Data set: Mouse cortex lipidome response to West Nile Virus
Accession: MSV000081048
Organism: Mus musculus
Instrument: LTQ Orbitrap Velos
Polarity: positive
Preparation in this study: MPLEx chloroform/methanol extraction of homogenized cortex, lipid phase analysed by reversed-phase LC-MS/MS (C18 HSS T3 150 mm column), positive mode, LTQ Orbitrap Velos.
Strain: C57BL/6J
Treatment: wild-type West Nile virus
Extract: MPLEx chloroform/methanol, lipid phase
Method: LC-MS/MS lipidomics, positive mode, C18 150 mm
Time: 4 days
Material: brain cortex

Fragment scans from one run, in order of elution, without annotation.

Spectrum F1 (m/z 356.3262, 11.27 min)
m/z | Intensity
:--- | :---
338.264 | 999
311.239 | 512
268.093 | 316
269.142 | 173
293.139 | 142
256.100 | 133
320.137 | 127
267.024 | 121
296.037 | 112
200.109 | 112
234.142 | 99
255.102 | 98
318.293 | 96
230.135 | 92

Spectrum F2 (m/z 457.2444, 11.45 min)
m/z | Intensity
:--- | :---
439.247 | 999
156.096 | 795
397.176 | 525
157.158 | 492
412.289 | 251
394.314 | 206
440.270 | 190
399.143 | 168
393.427 | 134
358.239 | 126
253.270 | 120
321.318 | 107
279.968 | 98
409.122 | 97

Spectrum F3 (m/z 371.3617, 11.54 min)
m/z | Intensity
:--- | :---
315.110 | 999
259.113 | 255
355.007 | 106
241.033 | 76
146.954 | 66
128.964 | 57
315.743 | 42
172.142 | 37
353.193 | 30
326.203 | 26
329.033 | 16

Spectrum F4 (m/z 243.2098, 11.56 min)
m/z | Intensity
:--- | :---
173.096 | 999
187.105 | 931
159.170 | 591
201.147 | 514
161.101 | 508
144.997 | 367
147.077 | 347
215.159 | 226
131.077 | 199
175.144 | 165
225.070 | 148
121.107 | 110
135.138 | 105
133.044 | 95

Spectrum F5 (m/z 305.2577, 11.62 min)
m/z | Intensity
:--- | :---
288.140 | 999
222.139 | 437
206.034 | 355
170.063 | 123
287.285 | 62
204.070 | 33
235.175 | 31
102.103 | 23
289.136 | 16
100.101 | 11
171.108 | 10
245.216 | 10

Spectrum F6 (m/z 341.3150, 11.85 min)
m/z | Intensity
:--- | :---
323.317 | 999
269.185 | 883
324.189 | 872
281.326 | 262
189.179 | 251
156.920 | 222
141.083 | 158
163.159 | 149
165.956 | 138
285.185 | 121
248.301 | 99
306.259 | 97
234.007 | 95
267.211 | 91

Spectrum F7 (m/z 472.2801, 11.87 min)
m/z | Intensity
:--- | :---
399.302 | 999
427.197 | 972
409.356 | 482
455.366 | 265
387.096 | 247
454.243 | 223
315.270 | 163
180.880 | 145
412.257 | 142
413.033 | 141
290.150 | 127
415.084 | 112
371.073 | 88
437.362 | 86

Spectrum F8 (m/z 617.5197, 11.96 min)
m/z | Intensity
:--- | :---
599.413 | 999
600.452 | 962
608.738 | 376
581.623 | 304
559.369 | 248
530.266 | 246
233.201 | 199
531.113 | 191
528.319 | 188
529.324 | 156
572.706 | 139
532.092 | 132
320.334 | 124
543.489 | 109

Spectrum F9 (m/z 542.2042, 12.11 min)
m/z | Intensity
:--- | :---
525.225 | 999
524.295 | 609
184.014 | 368
479.412 | 68
497.320 | 53
496.377 | 42
457.204 | 41
461.393 | 31
484.474 | 31
498.282 | 27
526.084 | 25
302.289 | 25
383.400 | 24
401.355 | 23

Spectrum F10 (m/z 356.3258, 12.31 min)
m/z | Intensity
:--- | :---
311.310 | 999
339.230 | 521
318.269 | 430
338.330 | 370
293.174 | 337
296.323 | 245
256.277 | 193
356.323 | 121
297.133 | 112
324.245 | 108
253.246 | 95
312.071 | 90
284.267 | 88
186.088 | 88

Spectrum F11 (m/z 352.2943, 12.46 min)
m/z | Intensity
:--- | :---
278.116 | 999
334.252 | 843
335.293 | 308
280.280 | 247
277.114 | 176
236.199 | 131
289.234 | 126
320.197 | 123
222.089 | 109
296.279 | 88
314.206 | 85
295.087 | 79
302.143 | 72
253.316 | 58

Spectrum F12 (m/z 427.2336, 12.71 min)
m/z | Intensity
:--- | :---
269.070 | 999
342.231 | 255
287.126 | 225
128.949 | 173
409.330 | 46
111.055 | 45
410.281 | 27
315.251 | 23
382.263 | 16
381.286 | 14
408.467 | 13
140.998 | 10

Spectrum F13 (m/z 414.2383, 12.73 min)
m/z | Intensity
:--- | :---
396.255 | 999
369.288 | 644
352.260 | 467
336.190 | 440
313.176 | 280
354.152 | 263
395.320 | 178
397.188 | 127
255.279 | 120
322.330 | 117
269.211 | 113
368.674 | 100
358.047 | 85
379.304 | 81

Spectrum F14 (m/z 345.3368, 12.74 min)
m/z | Intensity
:--- | :---
313.224 | 999
246.146 | 336
153.170 | 74
97.901 | 66
138.987 | 62

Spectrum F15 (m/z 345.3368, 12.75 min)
m/z | Intensity
:--- | :---
282.180 | 999
313.146 | 261
281.151 | 176
327.179 | 112
301.146 | 62
299.317 | 59
315.286 | 49
246.129 | 46
260.933 | 42
298.135 | 38
328.221 | 37
173.026 | 35
304.112 | 29
231.250 | 23

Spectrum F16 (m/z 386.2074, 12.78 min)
m/z | Intensity
:--- | :---
369.141 | 999
313.083 | 483
314.263 | 63
367.729 | 46
341.194 | 33
323.233 | 12

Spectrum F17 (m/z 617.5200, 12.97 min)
m/z | Intensity
:--- | :---
599.528 | 999
581.471 | 537
320.265 | 481
600.566 | 282
437.197 | 246
519.386 | 85
582.501 | 81
516.862 | 60
418.194 | 58
255.273 | 58
533.000 | 57
530.272 | 55
287.202 | 50
371.058 | 48

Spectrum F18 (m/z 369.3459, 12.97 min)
m/z | Intensity
:--- | :---
327.077 | 999
369.350 | 189
313.122 | 27
147.116 | 23
181.028 | 22
106.848 | 20
260.275 | 19
148.843 | 19
340.740 | 18
197.823 | 17
94.924 | 16

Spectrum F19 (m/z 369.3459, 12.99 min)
m/z | Intensity
:--- | :---
296.171 | 999
324.249 | 486
327.088 | 358
313.193 | 175
351.300 | 110
323.394 | 89
281.051 | 86
292.249 | 51
352.240 | 48
307.697 | 40
309.141 | 35
324.903 | 33
243.136 | 31
310.970 | 28

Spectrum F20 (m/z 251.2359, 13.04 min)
m/z | Intensity
:--- | :---
251.235 | 999
153.127 | 361
169.158 | 243
95.085 | 134
135.116 | 130
109.101 | 96
241.986 | 92
233.225 | 89
121.101 | 80
107.085 | 59
97.101 | 51
233.189 | 45
149.132 | 38
153.070 | 38

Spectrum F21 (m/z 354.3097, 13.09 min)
m/z | Intensity
:--- | :---
103.027 | 999
337.272 | 599
175.104 | 484
318.275 | 249
296.228 | 244
309.302 | 205
267.210 | 189
265.286 | 135
263.280 | 98
280.143 | 57
172.077 | 57
253.122 | 45
186.185 | 42
294.338 | 39

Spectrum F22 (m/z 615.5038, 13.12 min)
m/z | Intensity
:--- | :---
528.304 | 999
510.304 | 580
598.449 | 437
597.522 | 241
517.280 | 155
358.145 | 145
555.303 | 139
530.427 | 115
571.344 | 105
509.470 | 95
557.349 | 89
409.253 | 66
362.347 | 63
580.472 | 61

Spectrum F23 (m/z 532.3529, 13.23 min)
m/z | Intensity
:--- | :---
375.171 | 999
431.234 | 836
487.296 | 289
532.353 | 53
319.109 | 41

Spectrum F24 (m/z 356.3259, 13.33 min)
m/z | Intensity
:--- | :---
311.165 | 999
338.130 | 626
339.324 | 534
270.884 | 270
297.342 | 234
310.384 | 217
299.764 | 212
296.239 | 195
318.224 | 190
284.218 | 127
200.111 | 123
315.048 | 115
254.150 | 114
256.081 | 94

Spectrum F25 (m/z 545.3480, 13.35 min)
m/z | Intensity
:--- | :---
527.368 | 999
447.142 | 732
526.480 | 236
528.361 | 176
483.288 | 132
484.138 | 125
510.276 | 121
457.185 | 99
489.362 | 95
407.323 | 85
471.444 | 84
500.509 | 83
443.335 | 82
485.156 | 76

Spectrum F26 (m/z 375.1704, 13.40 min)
m/z | Intensity
:--- | :---
319.109 | 999
375.171 | 555
263.046 | 484

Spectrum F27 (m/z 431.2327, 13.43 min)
m/z | Intensity
:--- | :---
375.159 | 999
320.902 | 445
318.914 | 240
209.016 | 50
210.975 | 21
413.186 | 18
343.013 | 14
223.159 | 11

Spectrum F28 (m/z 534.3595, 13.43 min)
m/z | Intensity
:--- | :---
433.240 | 999
377.177 | 969
376.174 | 743
432.237 | 482
489.302 | 466
375.169 | 143
534.355 | 74
488.298 | 64
320.113 | 35
431.238 | 24
321.112 | 24
376.001 | 21
476.190 | 18
132.054 | 18

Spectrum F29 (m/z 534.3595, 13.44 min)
m/z | Intensity
:--- | :---
489.334 | 999
488.404 | 179
433.231 | 173
432.262 | 84
490.153 | 13
487.529 | 12

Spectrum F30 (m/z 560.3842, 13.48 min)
m/z | Intensity
:--- | :---
543.491 | 999
516.088 | 895
266.071 | 484
503.185 | 459
544.765 | 346
526.475 | 270
355.226 | 261
525.508 | 232
505.407 | 226
517.524 | 200
501.033 | 198
516.722 | 192
485.222 | 189
381.975 | 119

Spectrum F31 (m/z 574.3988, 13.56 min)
m/z | Intensity
:--- | :---
556.354 | 999
529.433 | 679
487.280 | 658
389.353 | 606
516.275 | 568
388.164 | 186
431.197 | 186
546.647 | 154
511.461 | 131
516.919 | 119
431.931 | 117
488.272 | 112
557.292 | 110
261.090 | 106

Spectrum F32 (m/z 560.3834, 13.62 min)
m/z | Intensity
:--- | :---
515.320 | 999
487.364 | 719
542.335 | 711
543.444 | 450
435.370 | 358
497.343 | 281
403.250 | 260
475.180 | 229
499.362 | 204
392.189 | 200
385.890 | 200
407.318 | 191
321.211 | 182
502.381 | 181

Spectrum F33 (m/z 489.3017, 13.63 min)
m/z | Intensity
:--- | :---
377.177 | 999
376.174 | 610
433.240 | 180
320.112 | 146
321.114 | 130
375.169 | 119
319.109 | 58
432.238 | 54
360.206 | 13
348.372 | 12
243.126 | 11
183.100 | 11
252.175 | 11
151.125 | 11

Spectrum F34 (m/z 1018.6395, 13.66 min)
m/z | Intensity
:--- | :---
531.366 | 999
532.390 | 979
934.158 | 111
932.960 | 103
1000.509 | 55
956.568 | 52
878.430 | 45
931.667 | 41
981.832 | 40
957.790 | 39
758.498 | 36
888.616 | 34
818.377 | 33
922.042 | 31

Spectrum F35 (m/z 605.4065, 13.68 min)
m/z | Intensity
:--- | :---
547.318 | 999
546.516 | 235
265.186 | 200
587.488 | 73
267.265 | 67
549.365 | 41
569.448 | 41
247.202 | 40
531.610 | 38
560.167 | 37
321.197 | 36
596.302 | 26
588.356 | 24
266.305 | 23

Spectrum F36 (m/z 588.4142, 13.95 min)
m/z | Intensity
:--- | :---
570.467 | 999
571.389 | 985
531.059 | 630
543.288 | 392
529.412 | 275
525.470 | 274
320.233 | 248
553.400 | 242
548.270 | 190
544.001 | 188
556.619 | 178
579.356 | 175
487.540 | 170
528.505 | 165

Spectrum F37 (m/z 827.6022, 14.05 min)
m/z | Intensity
:--- | :---
769.318 | 999
767.352 | 915
671.555 | 807
531.208 | 722
764.702 | 714
684.695 | 704
686.696 | 653
571.208 | 641
729.462 | 585
533.562 | 563
810.520 | 520
512.380 | 487
683.018 | 460
740.472 | 459

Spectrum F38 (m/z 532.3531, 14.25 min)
m/z | Intensity
:--- | :---
376.174 | 999
432.237 | 927
375.171 | 528
488.299 | 358
431.234 | 222
487.296 | 39
320.112 | 23
319.109 | 21

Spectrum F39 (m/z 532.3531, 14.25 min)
m/z | Intensity
:--- | :---
488.319 | 999
432.263 | 188
487.334 | 125
431.246 | 61

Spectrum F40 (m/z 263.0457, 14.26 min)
m/z | Intensity
:--- | :---
245.218 | 999
217.132 | 190
220.279 | 162
161.082 | 143
150.091 | 118
122.994 | 112
207.092 | 101
177.225 | 99
178.181 | 73
167.192 | 60
203.209 | 54
130.962 | 47
165.029 | 30
244.078 | 30

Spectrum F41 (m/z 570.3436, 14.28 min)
m/z | Intensity
:--- | :---
184.073 | 999
185.076 | 312
186.077 | 189
104.107 | 64
125.000 | 26
552.331 | 18
105.110 | 12
385.272 | 10

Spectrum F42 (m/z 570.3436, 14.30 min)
m/z | Intensity
:--- | :---
552.362 | 999
184.001 | 617
184.997 | 258
186.018 | 142
551.287 | 140
385.247 | 92
553.412 | 44
514.250 | 37
550.291 | 18
525.337 | 16
513.267 | 14
483.334 | 14
124.934 | 14

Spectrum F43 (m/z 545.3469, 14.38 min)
m/z | Intensity
:--- | :---
184.003 | 999
526.325 | 737
527.334 | 493
184.984 | 129
528.333 | 28
125.003 | 14

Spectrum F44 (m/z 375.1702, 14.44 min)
m/z | Intensity
:--- | :---
319.108 | 999
375.171 | 536
263.046 | 487

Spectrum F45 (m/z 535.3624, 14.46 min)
m/z | Intensity
:--- | :---
434.242 | 999
490.305 | 737
433.240 | 648
377.177 | 565
378.179 | 513
535.364 | 301
376.174 | 184
432.236 | 129
489.303 | 126
375.164 | 54
431.233 | 28
454.886 | 28
380.388 | 27
222.874 | 24

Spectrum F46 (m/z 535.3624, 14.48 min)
m/z | Intensity
:--- | :---
490.282 | 999
489.405 | 301
434.178 | 133
433.171 | 93
488.506 | 51
432.293 | 26
526.919 | 20
131.064 | 13

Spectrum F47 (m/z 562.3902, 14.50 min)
m/z | Intensity
:--- | :---
526.505 | 999
362.233 | 950
475.394 | 805
487.477 | 794
516.523 | 591
544.319 | 545
545.380 | 526
385.458 | 496
357.190 | 437
552.665 | 435
489.527 | 356
517.394 | 345
253.079 | 304
448.196 | 293

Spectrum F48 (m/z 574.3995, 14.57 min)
m/z | Intensity
:--- | :---
389.287 | 999
529.318 | 550
487.334 | 498
556.271 | 268
530.188 | 63
403.252 | 59
431.275 | 53
544.962 | 50
335.322 | 46
235.018 | 39
488.453 | 37
320.670 | 37
265.172 | 36
443.214 | 32

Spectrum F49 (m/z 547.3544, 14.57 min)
m/z | Intensity
:--- | :---
184.073 | 999
186.077 | 506
185.077 | 402
187.080 | 102
104.106 | 32
431.224 | 27
351.949 | 23
284.960 | 22
531.982 | 21
418.256 | 21
506.233 | 20
457.273 | 19
150.879 | 18
265.712 | 18

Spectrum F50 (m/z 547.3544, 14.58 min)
m/z | Intensity
:--- | :---
529.372 | 999
184.011 | 437
530.384 | 343
185.061 | 256
186.048 | 246
505.270 | 104
527.460 | 86
487.321 | 77
488.406 | 69
186.983 | 53
459.323 | 29
431.332 | 23
407.356 | 20
460.283 | 20

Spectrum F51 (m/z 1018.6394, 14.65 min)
m/z | Intensity
:--- | :---
531.307 | 999
532.341 | 627
997.013 | 167
959.355 | 121
846.174 | 68
973.545 | 66
787.581 | 57
864.233 | 57
1000.624 | 53
709.740 | 50
875.592 | 49
815.424 | 47
509.247 | 44
511.355 | 44

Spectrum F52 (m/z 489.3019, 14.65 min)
m/z | Intensity
:--- | :---
377.177 | 999
376.174 | 620
320.112 | 233
321.115 | 207
375.170 | 106
433.240 | 98
319.110 | 45
265.052 | 22
432.243 | 21
264.053 | 15
263.046 | 15
328.678 | 14
478.516 | 13
388.150 | 13

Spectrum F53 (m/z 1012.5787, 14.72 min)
m/z | Intensity
:--- | :---
956.529 | 999
955.475 | 427
924.573 | 393
478.369 | 345
647.364 | 319
978.423 | 298
849.317 | 258
926.652 | 256
739.562 | 255
995.734 | 240
957.571 | 236
716.575 | 209
969.741 | 199
516.459 | 182

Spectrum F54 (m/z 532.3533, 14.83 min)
m/z | Intensity
:--- | :---
375.171 | 999
431.234 | 795
487.296 | 288
532.354 | 53
319.109 | 40

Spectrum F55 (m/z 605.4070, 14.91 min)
m/z | Intensity
:--- | :---
547.354 | 999
265.180 | 218
546.452 | 108
531.548 | 98
321.199 | 95
587.472 | 91
544.138 | 83
267.268 | 77
588.526 | 63
135.137 | 51
549.415 | 46
464.285 | 33
467.512 | 27
149.109 | 27

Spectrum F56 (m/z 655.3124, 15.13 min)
m/z | Intensity
:--- | :---
543.189 | 999
599.252 | 985
369.181 | 456
655.314 | 311
313.119 | 275
570.255 | 219
487.127 | 127
283.109 | 110
181.025 | 98
509.204 | 43
227.046 | 30
175.015 | 25
167.979 | 22
339.169 | 22

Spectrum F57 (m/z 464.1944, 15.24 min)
m/z | Intensity
:--- | :---
171.137 | 999
408.103 | 589
408.165 | 318
302.306 | 260
149.991 | 238
196.835 | 221
298.129 | 210
395.195 | 205
429.007 | 195
251.934 | 182
128.952 | 179
142.854 | 177
286.151 | 174
255.964 | 170

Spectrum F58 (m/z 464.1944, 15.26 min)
m/z | Intensity
:--- | :---
408.274 | 999
406.289 | 365
428.303 | 258
299.174 | 169
222.018 | 165
289.099 | 165
287.251 | 142
418.964 | 136
349.254 | 99
405.003 | 88
138.018 | 36

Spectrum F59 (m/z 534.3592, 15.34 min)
m/z | Intensity
:--- | :---
377.177 | 999
433.240 | 990
376.174 | 828
489.302 | 427
432.236 | 414
375.170 | 162
534.358 | 75
488.302 | 52
321.112 | 33
431.233 | 32
320.108 | 27
291.712 | 22
411.198 | 21
516.386 | 21

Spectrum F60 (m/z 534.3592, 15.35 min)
m/z | Intensity
:--- | :---
489.305 | 999
433.235 | 185
488.342 | 162
432.238 | 88
